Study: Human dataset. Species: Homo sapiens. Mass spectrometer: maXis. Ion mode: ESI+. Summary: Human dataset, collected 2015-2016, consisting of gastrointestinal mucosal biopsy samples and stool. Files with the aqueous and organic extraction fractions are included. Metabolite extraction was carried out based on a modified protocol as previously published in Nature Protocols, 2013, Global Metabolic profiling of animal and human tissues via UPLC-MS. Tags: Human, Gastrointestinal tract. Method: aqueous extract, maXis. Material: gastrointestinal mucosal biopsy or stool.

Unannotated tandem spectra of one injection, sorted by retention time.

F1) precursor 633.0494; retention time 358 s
133.0682: 100;
102.0538: 64;
177.0891: 55;
124.0641: 55;
146.0741: 23;
155.0785: 20;
305.1346: 13;
211.0479: 13;
134.0716: 11;
221.1101: 9;
168.0838: 8;
111.0582: 7;
117.0752: 7;
175.0726: 7;
131.0526: 6;
144.0586: 6;
306.1368: 5;
178.0903: 5;
166.0676: 4;
113.0442: 4;
199.0993: 4;
115.0605: 3;
159.0807: 3;
190.0939: 3;
142.0719: 3;
135.0848: 3;
212.0507: 3;
188.0786: 2;
89.0482: 2;
265.1292: 2;
233.0383: 2

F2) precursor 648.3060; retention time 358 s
133.0684: 100;
177.0888: 52;
102.0538: 41;
124.0640: 41;
146.0745: 22;
155.0780: 18;
144.0576: 17;
166.0687: 15;
221.1082: 13;
168.0845: 8;
188.0781: 7;
134.0716: 7;
117.0754: 6;
131.0521: 6;
175.0732: 6;
393.1578: 4;
437.1778: 4;
178.0908: 4;
190.0952: 4;
525.2185: 4;
569.2352: 4;
199.0985: 4;
481.1978: 4;
265.1289: 4;
210.0897: 4;
349.1351: 3;
113.0438: 3;
613.2555: 3;
331.1278: 3;
309.1497: 2;
137.0428: 2;
212.1064: 2;
159.0796: 2;
595.2491: 2;
149.0638: 2;
111.0593: 2

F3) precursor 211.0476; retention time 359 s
165.0488: 100;
152.0428: 44;
211.0467: 37;
166.0532: 33;
154.0514: 30;
168.0328: 26;
155.0639: 23;
153.0490: 17;
115.0400: 16;
183.0543: 15;
141.0494: 15;
181.0417: 13;
193.0424: 12;
140.0474: 10;
138.1089: 9;
129.0551: 9;
164.0395: 8;
112.1013: 8;
151.0350: 8;
128.0437: 7;
116.0370: 7;
98.0494: 7;
139.0328: 6;
156.0683: 6;
182.0459: 6;
194.0517: 6;
126.0252: 5;
163.0344: 5;
184.0600: 5;
105.0123: 5;
130.0585: 5;
169.0422: 5;
127.0377: 5;
107.0313: 5;
168.0067: 5;
167.0654: 5

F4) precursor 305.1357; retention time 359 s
305.1358: 100;
276.1001: 30;
277.1052: 11;
262.0914: 4;
275.0935: 3;
263.0815: 3;
261.0732: 2;
290.2719: 2;
228.1220: 2;
261.1595: 2;
279.2476: 2;
181.0309: 2;
211.0597: 2;
152.0379: 2;
186.8508: 2;
235.1338: 2;
239.9895: 2;
106.0507: 2;
205.8313: 2;
147.0865: 1;
241.2042: 1;
105.0562: 1;
176.0644: 1;
225.1984: 1;
236.0796: 1;
161.0696: 1;
227.8549: 1;
235.0759: 1;
137.9661: 1;
159.9993: 1;
237.1803: 1;
222.9907: 1;
223.9117: 1;
121.1582: 1;
290.1026: 1;
132.8937: 1

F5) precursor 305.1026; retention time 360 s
305.1018: 100;
276.0705: 37;
277.0717: 13;
215.9763: 4;
173.8735: 4;
262.0608: 3;
272.7881: 3;
150.0305: 3;
123.0489: 3;
144.9808: 3;
201.0660: 3;
171.0806: 3;
193.0727: 3;
241.1035: 3;
242.0210: 3;
303.0955: 3;
144.0919: 3;
143.0298: 3;
145.0681: 3;
229.1006: 3;
279.7551: 3;
290.0855: 3;
230.9937: 3;
239.0157: 2;
263.0580: 2;
63.9616: 2;
137.0722: 2;
167.0389: 2;
168.0526: 2;
84.9674: 2;
173.0568: 2;
289.0678: 2;
200.1792: 2;
175.0733: 2;
245.8484: 2;
275.0613: 2

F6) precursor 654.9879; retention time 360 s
133.0537: 100;
177.0695: 51;
102.0425: 49;
124.0502: 41;
146.0583: 26;
155.0613: 19;
221.0845: 9;
131.0377: 7;
175.0531: 7;
117.0626: 6;
134.0562: 6;
168.0663: 6;
199.0768: 5;
211.0241: 5;
144.0414: 4;
111.0459: 4;
178.0708: 4;
305.1006: 3;
113.0317: 3;
159.0626: 3;
190.0739: 3;
115.0466: 3

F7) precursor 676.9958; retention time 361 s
133.0541: 100;
177.0698: 49;
102.0425: 49;
124.0503: 45;
146.0583: 27;
155.0615: 18;
221.0855: 10;
168.0661: 7;
117.0624: 6;
175.0538: 6;
134.0565: 6;
131.0381: 5;
178.0728: 5;
111.0451: 4;
113.0322: 4;
144.0426: 4;
159.0627: 4;
199.0777: 4;
115.0477: 3;
190.0735: 3;
166.0495: 2

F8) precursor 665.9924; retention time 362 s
133.0538: 100;
102.0422: 59;
124.0501: 52;
177.0693: 52;
146.0580: 28;
155.0614: 21;
168.0663: 12;
221.0847: 9;
175.0528: 7;
117.0618: 7;
134.0573: 7;
131.0391: 7;
178.0734: 6;
111.0465: 6;
113.0313: 6;
115.0466: 5;
199.0759: 5;
144.0405: 4;
159.0639: 4;
190.0729: 3;
166.0516: 3;
265.0979: 3;
305.1007: 3;
203.0785: 2;
120.0500: 2

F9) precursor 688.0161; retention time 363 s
133.0567: 100;
177.0735: 56;
102.0450: 55;
124.0532: 49;
146.0615: 30;
155.0645: 21;
221.0902: 10;
168.0707: 10;
175.0577: 8;
117.0647: 7;
134.0589: 7;
199.0809: 6;
131.0398: 6;
159.0650: 4;
111.0487: 4;
113.0345: 3;
178.0768: 3;
115.0498: 3;
190.0789: 3;
144.0440: 2;
219.0732: 2

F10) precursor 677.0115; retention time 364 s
133.0566: 100;
177.0735: 65;
102.0447: 55;
124.0531: 41;
146.0616: 34;
155.0645: 23;
221.0910: 12;
168.0706: 11;
134.0601: 10;
175.0584: 9;
131.0404: 9;
115.0505: 8;
305.1099: 7;
159.0665: 6;
111.0469: 6;
178.0753: 5;
211.0302: 5;
117.0649: 5;
199.0817: 5;
89.0377: 5;
179.0783: 5;
161.0817: 4;
144.0449: 4;
265.1052: 4;
190.0832: 3;
415.1645: 3;
110.0475: 3;
164.0683: 2;
220.0733: 2;
219.0736: 2;
223.1055: 2;
137.0133: 2;
142.0565: 2;
152.0302: 2;
227.0596: 2;
201.0689: 2

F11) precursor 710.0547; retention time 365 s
133.0628: 100;
177.0815: 53;
102.0493: 45;
124.0590: 39;
146.0679: 25;
155.0719: 20;
221.1000: 9;
168.0773: 8;
117.0697: 6;
131.0466: 6;
134.0654: 6;
175.0659: 6;
199.0891: 5;
113.0403: 4;
111.0533: 4;
178.0842: 3;
115.0558: 3;
159.0732: 3;
190.0869: 3;
144.0516: 2

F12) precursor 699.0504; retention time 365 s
133.0625: 100;
102.0496: 61;
124.0585: 51;
177.0812: 45;
146.0670: 30;
155.0716: 26;
221.0989: 9;
168.0776: 9;
117.0695: 9;
199.0912: 7;
175.0654: 7;
134.0658: 7;
111.0532: 7;
178.0854: 7;
131.0466: 6;
113.0388: 5;
219.0839: 4;
159.0739: 3;
115.0536: 3;
265.1181: 3;
89.0437: 3;
166.0613: 2;
243.1044: 2;
156.0737: 2

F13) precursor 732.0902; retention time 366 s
133.0678: 100;
177.0878: 51;
102.0529: 46;
124.0633: 44;
146.0735: 30;
155.0773: 22;
221.1079: 12;
168.0833: 8;
134.0702: 7;
117.0747: 6;
175.0713: 6;
199.0975: 6;
131.0520: 6;
178.0909: 4;
159.0788: 4;
113.0434: 4;
111.0572: 4;
265.1276: 3;
190.0928: 3;
115.0589: 2

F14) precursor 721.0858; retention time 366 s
133.0673: 100;
177.0878: 52;
102.0531: 42;
124.0633: 40;
146.0734: 27;
155.0772: 21;
221.1074: 8;
175.0718: 7;
131.0515: 7;
168.0832: 6;
117.0741: 5;
134.0695: 5;
199.0968: 4;
178.0910: 4;
111.0574: 4;
113.0437: 4;
159.0791: 3;
115.0591: 3;
190.0919: 3;
265.1283: 3;
219.0920: 2;
89.0460: 2

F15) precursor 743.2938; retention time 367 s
133.1031: 100;
177.1349: 50;
102.0801: 49;
124.0963: 45;
146.1122: 29;
155.1185: 24;
221.1668: 11;
168.1282: 9;
175.1184: 8;
131.0867: 8;
134.1057: 7;
117.1052: 7;
199.1507: 6;
113.0733: 5;
178.1380: 4;
159.1214: 4;
111.0863: 4;
190.1435: 3;
115.0890: 3;
265.1981: 3;
219.1505: 2;
161.1368: 2;
89.0709: 2

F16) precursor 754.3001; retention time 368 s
133.1030: 100;
177.1351: 50;
102.0803: 50;
124.0964: 45;
146.1122: 27;
155.1186: 20;
168.1282: 9;
221.1670: 9;
134.1059: 7;
117.1053: 7;
131.0863: 7;
175.1184: 6;
199.1504: 6;
111.0869: 5;
178.1380: 5;
113.0735: 4;
159.1211: 4;
265.1981: 3;
190.1449: 3;
115.0893: 2;
219.1501: 2

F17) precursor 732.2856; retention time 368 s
133.1028: 100;
102.0800: 44;
177.1346: 43;
124.0960: 39;
146.1122: 29;
155.1186: 22;
168.1263: 10;
117.1053: 7;
131.0859: 7;
221.1664: 6;
178.1383: 5;
265.1984: 5;
134.1062: 5;
199.1488: 5;
175.1181: 5;
219.1476: 3;
190.1429: 3;
159.1212: 3;
111.0857: 3;
157.1079: 3;
164.1215: 3;
115.0880: 2;
113.0721: 2

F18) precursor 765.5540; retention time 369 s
133.1456: 100;
177.1910: 58;
102.1127: 48;
124.1358: 44;
146.1589: 29;
155.1684: 24;
221.2374: 10;
168.1821: 10;
175.1744: 7;
199.2139: 7;
131.1284: 7;
117.1428: 7;
134.1486: 7;
113.1100: 6;
178.1946: 5;
159.1720: 4;
115.1261: 4;
111.1216: 3;
190.2045: 3;
265.2841: 3;
219.2210: 2;
89.0984: 2;
157.1558: 2

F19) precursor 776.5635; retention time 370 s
133.1456: 100;
177.1915: 50;
124.1359: 44;
102.1128: 43;
146.1588: 27;
155.1681: 21;
221.2371: 13;
168.1817: 8;
175.1741: 7;
117.1432: 7;
199.2146: 7;
131.1282: 7;
134.1489: 6;
178.1944: 4;
159.1719: 4;
111.1215: 4;
113.1096: 3;
190.2051: 3;
265.2831: 3;
219.2197: 3;
115.1260: 3;
309.3288: 2

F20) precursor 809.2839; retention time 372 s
133.0938: 100;
177.1225: 56;
124.0875: 45;
102.0732: 45;
146.1018: 31;
155.1077: 24;
221.1515: 13;
168.1162: 13;
175.1058: 9;
199.1367: 8;
131.0772: 7;
117.0976: 7;
134.0965: 6;
113.0662: 6;
190.1312: 5;
178.1255: 4;
159.1107: 4;
265.1803: 4;
111.0785: 3;
115.0814: 3;
219.1347: 3;
161.1264: 3;
309.2072: 2;
243.1642: 2

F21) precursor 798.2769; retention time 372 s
133.0933: 100;
177.1224: 58;
102.0727: 40;
124.0872: 38;
146.1016: 30;
155.1078: 25;
168.1160: 10;
221.1503: 10;
117.0971: 8;
199.1358: 7;
134.0963: 7;
175.1060: 7;
190.1299: 5;
131.0773: 5;
178.1252: 5;
113.0657: 4;
219.1353: 4;
265.1794: 3;
159.1106: 3;
111.0789: 3;
115.0817: 3;
161.1256: 3;
201.1255: 2;
243.1643: 2

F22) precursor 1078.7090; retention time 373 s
133.0934: 100;
177.1223: 64;
124.0872: 32;
146.1020: 23;
221.1517: 21;
102.0730: 21;
155.1075: 19;
168.1161: 13;
175.1055: 12;
117.0973: 10;
131.0773: 9;
199.1360: 9;
219.1351: 8;
265.1790: 8;
178.1262: 8;
161.1262: 6;
134.0970: 6;
159.1106: 5;
309.2076: 5;
113.0660: 5;
190.1302: 5;
243.1655: 4;
115.0806: 4;
353.2363: 4;
212.1450: 3;
157.0946: 3;
201.1224: 3;
397.2662: 2;
441.2929: 2;
485.3243: 2;
166.0990: 2;
245.1516: 2;
203.1391: 2

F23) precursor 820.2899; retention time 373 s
133.0936: 100;
177.1225: 57;
124.0875: 42;
102.0729: 41;
146.1018: 29;
155.1072: 22;
221.1512: 12;
168.1161: 10;
199.1362: 7;
131.0773: 7;
117.0972: 7;
175.1057: 6;
134.0962: 6;
159.1097: 5;
113.0655: 5;
178.1250: 4;
265.1794: 4;
190.1297: 3;
111.0785: 3;
219.1354: 3;
115.0813: 3;
161.1255: 2;
157.0943: 2;
243.1662: 2

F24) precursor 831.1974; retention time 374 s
133.0777: 100;
177.1011: 59;
124.0728: 43;
102.0608: 41;
146.0844: 28;
155.0890: 21;
221.1243: 12;
168.0966: 11;
199.1125: 8;
117.0833: 8;
175.0852: 8;
131.0614: 7;
134.0804: 7;
113.0525: 6;
159.0914: 5;
178.1037: 4;
111.0661: 4;
115.0677: 4;
265.1477: 3;
219.1085: 3;
190.1082: 3;
243.1364: 3;
161.1055: 3

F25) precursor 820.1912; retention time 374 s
133.0772: 100;
177.1007: 54;
102.0604: 44;
124.0728: 40;
146.0844: 31;
155.0885: 21;
221.1244: 12;
168.0959: 10;
199.1113: 9;
175.0848: 9;
131.0612: 8;
117.0827: 8;
134.0796: 7;
265.1481: 5;
178.1037: 4;
159.0905: 4;
111.0649: 4;
115.0673: 4;
113.0520: 4;
157.0754: 3;
190.1080: 3;
219.1082: 3;
203.1128: 2;
309.1695: 2

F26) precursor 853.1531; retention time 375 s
133.0687: 100;
177.0895: 59;
102.0540: 45;
124.0645: 44;
146.0747: 30;
155.0788: 22;
221.1096: 13;
168.0847: 11;
175.0734: 9;
131.0525: 9;
117.0757: 8;
134.0719: 7;
199.0994: 7;
113.0448: 6;
159.0808: 5;
265.1307: 4;
178.0924: 4;
190.0959: 4;
115.0601: 4;
219.0943: 3;
111.0580: 3;
161.0958: 2;
243.1204: 2;
201.0855: 2;
309.1508: 2;
89.0468: 2

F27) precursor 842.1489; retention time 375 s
133.0685: 100;
177.0895: 61;
124.0643: 52;
102.0538: 43;
146.0746: 34;
155.0784: 21;
168.0850: 16;
221.1085: 12;
199.0994: 11;
131.0533: 10;
117.0754: 10;
175.0733: 9;
159.0796: 7;
134.0706: 6;
190.0956: 6;
111.0575: 6;
178.0925: 5;
113.0447: 5;
161.0960: 4;
265.1306: 4;
309.1523: 4;
219.0953: 4;
115.0597: 4;
212.1050: 3;
243.1196: 3;
353.1699: 3;
157.0652: 2

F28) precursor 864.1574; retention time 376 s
133.0688: 100;
177.0894: 57;
102.0540: 39;
124.0643: 38;
146.0747: 29;
155.0788: 21;
221.1096: 15;
168.0850: 13;
199.0997: 9;
175.0740: 9;
131.0528: 8;
117.0752: 7;
134.0715: 6;
113.0448: 6;
265.1292: 6;
178.0928: 5;
190.0952: 4;
159.0808: 4;
219.0942: 3;
115.0598: 3;
161.0958: 3;
111.0584: 3;
243.1205: 2;
309.1485: 2

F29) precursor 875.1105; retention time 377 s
133.0609: 100;
177.0788: 58;
124.0569: 40;
102.0478: 36;
146.0660: 33;
155.0695: 22;
221.0966: 15;
168.0750: 10;
175.0632: 9;
131.0453: 8;
199.0872: 8;
117.0686: 8;
113.0381: 6;
190.0847: 6;
134.0634: 5;
159.0713: 5;
178.0809: 4;
265.1145: 4;
115.0532: 3;
161.0862: 3;
219.0823: 3;
243.1049: 3;
111.0509: 2;
212.0919: 2;
309.1317: 2

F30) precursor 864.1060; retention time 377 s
133.0605: 100;
177.0788: 60;
124.0566: 43;
102.0477: 43;
146.0658: 31;
155.0692: 23;
221.0965: 15;
168.0744: 13;
199.0875: 11;
175.0624: 9;
117.0684: 9;
113.0374: 8;
134.0632: 7;
131.0444: 6;
178.0814: 6;
265.1133: 5;
159.0712: 5;
190.0837: 4;
115.0527: 4;
161.0860: 3;
219.0803: 3;
243.1059: 3;
111.0507: 2;
309.1309: 2;
147.0712: 2;
157.0526: 2;
212.0924: 2

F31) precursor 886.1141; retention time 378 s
133.0608: 100;
177.0787: 56;
102.0479: 40;
124.0568: 37;
146.0660: 30;
155.0694: 19;
221.0962: 14;
168.0748: 12;
117.0680: 10;
175.0626: 10;
199.0880: 9;
131.0447: 8;
134.0634: 6;
113.0379: 5;
190.0844: 5;
265.1137: 4;
178.0814: 4;
219.0812: 4;
159.0708: 4;
115.0531: 3;
111.0517: 3;
309.1324: 3;
243.1064: 3;
212.0930: 2;
161.0861: 2

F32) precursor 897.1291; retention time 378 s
133.0623: 100;
177.0806: 52;
124.0580: 38;
102.0491: 36;
146.0674: 31;
155.0710: 21;
221.0987: 15;
168.0766: 14;
175.0648: 8;
117.0696: 8;
199.0897: 8;
131.0464: 8;
190.0858: 6;
134.0651: 5;
113.0394: 5;
178.0837: 5;
265.1180: 5;
159.0733: 5;
243.1072: 4;
219.0828: 4;
115.0543: 3;
309.1349: 3;
144.0515: 2;
161.0889: 2;
111.0518: 2;
212.0949: 2;
201.0755: 2

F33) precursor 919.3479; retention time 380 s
133.0561: 100;
177.0729: 60;
124.0529: 40;
102.0446: 35;
146.0608: 32;
155.0645: 19;
221.0894: 16;
168.0691: 13;
199.0815: 11;
175.0562: 9;
117.0641: 8;
131.0409: 8;
134.0587: 7;
190.0767: 5;
219.0739: 5;
265.1045: 5;
113.0340: 5;
159.0666: 4;
161.0804: 4;
178.0760: 4;
144.0441: 4;
157.0502: 4;
115.0492: 3;
243.0975: 3;
309.1206: 3;
111.0476: 2;
166.0518: 2;
212.0852: 2

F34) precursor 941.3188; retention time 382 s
133.0508: 100;
177.0655: 63;
102.0399: 36;
146.0551: 36;
124.0476: 34;
221.0805: 14;
168.0622: 14;
155.0582: 14;
117.0599: 11;
199.0740: 10;
175.0496: 10;
134.0536: 9;
131.0364: 8;
113.0295: 8;
265.0929: 7;
190.0708: 6;
178.0697: 6;
243.0891: 5;
219.0649: 4;
159.0591: 4;
157.0435: 4;
144.0393: 4;
212.0770: 4;
309.1095: 3;
166.0461: 3;
353.1188: 3;
245.0698: 3;
188.0527: 3;
115.0439: 2;
201.0577: 2;
161.0739: 2;
111.0436: 2

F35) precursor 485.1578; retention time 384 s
133.0490: 100;
102.0378: 63;
177.0622: 58;
146.0517: 39;
124.0454: 27;
113.0297: 20;
221.0696: 18;
159.0578: 16;
111.0410: 16;
166.0411: 15;
155.0526: 15;
249.0510: 15;
178.0601: 14;
283.0874: 14;
152.0170: 13;
185.0555: 13;
206.9919: 11;
359.0887: 11;
248.9643: 11;
453.0633: 11;
162.0028: 10;
130.0094: 9;
139.0121: 9;
134.0493: 9;
194.0297: 9;
393.0882: 9;
103.0445: 9;
161.0268: 8;
229.0009: 8;
131.0300: 8;
255.9971: 8;
262.0521: 8;
154.0136: 8;
183.0087: 8;
148.9672: 8;
182.0023: 8

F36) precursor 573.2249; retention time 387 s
133.0575: 100;
177.0744: 62;
102.0451: 58;
124.0541: 53;
146.0625: 30;
155.0645: 19;
117.0661: 11;
111.0472: 9;
221.0907: 9;
115.0500: 9;
175.0580: 9;
134.0586: 8;
174.0384: 8;
168.0706: 7;
166.0540: 6;
190.0804: 6;
131.0379: 6;
144.0447: 6;
178.0778: 5;
481.1591: 4;
142.0643: 4;
240.0583: 4;
159.0662: 4;
188.0619: 4;
569.1820: 4;
152.0261: 4;
525.1685: 3;
120.0569: 3;
137.0267: 3;
205.0342: 3;
199.0787: 3;
218.0509: 3;
161.0058: 3;
265.1046: 3;
176.0605: 3;
249.0622: 3

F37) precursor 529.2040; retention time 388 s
133.0564: 100;
102.0448: 48;
177.0728: 45;
124.0532: 36;
146.0608: 13;
155.0651: 11;
134.0605: 10;
111.0488: 9;
161.0094: 8;
144.0454: 8;
152.0259: 8;
174.0357: 7;
190.0748: 7;
131.0400: 7;
175.0550: 6;
147.0066: 6;
117.0638: 6;
160.0120: 5;
481.1568: 5;
113.0344: 5;
437.1385: 5;
265.1064: 5;
178.0752: 5;
277.0334: 5;
138.0005: 4;
251.0219: 4;
196.0416: 4;
204.9723: 4;
233.0273: 4;
168.0708: 4;
115.0478: 4;
221.0889: 4;
222.0903: 4;
125.0581: 4;
143.0256: 4;
419.1352: 4

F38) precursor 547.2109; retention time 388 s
133.0563: 100;
177.0730: 58;
102.0445: 58;
124.0526: 57;
146.0621: 43;
155.0644: 16;
196.0422: 14;
152.0253: 12;
138.0016: 10;
221.0909: 9;
137.0311: 9;
144.0464: 8;
168.0684: 8;
166.0512: 7;
134.0583: 7;
174.0330: 7;
218.0459: 6;
139.0025: 6;
175.0566: 5;
162.0087: 5;
160.0083: 5;
287.0834: 5;
199.0793: 5;
190.0784: 5;
140.0000: 5;
447.1299: 5;
142.0592: 5;
525.1709: 5;
262.0654: 5;
481.1521: 5;
111.0488: 5;
131.0355: 4;
115.0504: 4;
178.0759: 4;
183.0161: 4;
204.9695: 4

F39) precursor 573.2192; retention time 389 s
133.0565: 100;
102.0443: 66;
177.0725: 56;
124.0531: 40;
146.0612: 29;
168.0685: 16;
117.0640: 13;
134.0589: 13;
196.0421: 13;
155.0636: 12;
221.0928: 11;
144.0442: 9;
111.0472: 9;
166.0525: 8;
131.0361: 8;
138.0013: 7;
160.0056: 7;
137.0333: 7;
115.0479: 7;
175.0592: 7;
161.0108: 6;
178.0717: 6;
145.0096: 6;
437.1334: 6;
188.0588: 6;
143.0270: 6;
182.0195: 6;
393.1191: 6;
525.1705: 6;
265.1084: 5;
233.0159: 5;
248.9840: 5;
247.9867: 5;
262.0651: 5;
204.0280: 5;
423.1197: 5

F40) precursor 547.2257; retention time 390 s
133.0597: 100;
102.0471: 62;
177.0779: 51;
124.0562: 49;
146.0653: 24;
155.0686: 11;
160.0135: 10;
174.0396: 10;
144.0481: 9;
134.0630: 9;
117.0685: 7;
138.0045: 7;
113.0360: 7;
152.0306: 7;
221.0949: 7;
139.0049: 6;
137.0367: 6;
139.0243: 6;
188.0668: 5;
182.0279: 5;
248.9915: 5;
196.0512: 5;
178.0811: 5;
159.0681: 5;
175.0603: 5;
437.1556: 5;
168.0739: 4;
147.0085: 4;
481.1686: 4;
189.0014: 4;
204.9761: 4;
204.0317: 4;
111.0517: 4;
393.1352: 4;
371.1541: 4;
166.0590: 4
